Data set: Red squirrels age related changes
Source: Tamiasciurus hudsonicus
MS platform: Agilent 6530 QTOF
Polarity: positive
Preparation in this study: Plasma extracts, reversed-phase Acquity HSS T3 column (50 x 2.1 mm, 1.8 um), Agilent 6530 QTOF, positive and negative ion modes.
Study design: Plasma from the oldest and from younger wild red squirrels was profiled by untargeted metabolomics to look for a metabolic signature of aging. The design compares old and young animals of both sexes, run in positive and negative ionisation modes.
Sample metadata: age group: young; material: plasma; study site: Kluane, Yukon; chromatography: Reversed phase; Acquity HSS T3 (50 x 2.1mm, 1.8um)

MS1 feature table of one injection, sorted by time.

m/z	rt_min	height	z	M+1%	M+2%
104.107	22.52	6.5e3	-	-	-
457.792	22.52	6.1e3	2	59	-
380.330	22.52	6.0e3	-	-	-
639.413	22.52	5.2e3	-	-	-
282.644	22.52	4.6e3	-	-	-
789.997	22.52	3.4e3	2	103	-
460.781	22.52	1.1e4	2	60	-
538.319	22.52	1.1e4	2	59	-
283.642	22.52	1.1e4	2	32	-
411.205	22.52	9.8e3	-	-	-
536.360	22.52	8.1e3	-	-	-
304.155	22.52	8.0e3	2	34	-
628.930	22.52	7.4e3	2	75	-
539.316	22.52	7.2e3	2	56	-
784.000	22.52	6.7e3	-	-	-
461.777	22.52	6.4e3	-	-	-
338.277	22.52	6.3e3	-	-	-
245.226	22.52	6.1e3	-	-	-
540.320	22.52	5.2e3	-	-	-
284.640	22.52	5.1e3	2	36	-
793.503	22.52	4.7e3	-	-	-
374.760	22.52	4.2e3	-	-	-
787.509	22.52	3.8e3	-	-	-
305.153	22.52	3.6e3	-	-	-
459.781	22.52	3.6e3	-	-	-
409.207	22.52	3.4e3	-	-	-
498.357	22.52	2.7e3	-	-	-
590.299	22.53	6.6e3	1	43	46
555.363	22.53	6.5e3	-	-	-
490.292	22.53	6.5e3	-	-	-
605.279	22.53	5.3e3	-	-	-
727.442	22.53	2.8e3	-	-	-
391.329	22.54	1.6e4	1	27	-
256.263	22.54	8.5e3	-	-	-
369.349	22.54	8.5e3	1	28	-
426.271	22.54	3.0e3	-	-	-
413.767	22.55	8.8e3	-	-	-
636.420	22.55	6.3e3	1	47	-
341.182	22.55	5.8e3	-	-	-
359.154	22.55	5.1e3	-	-	-
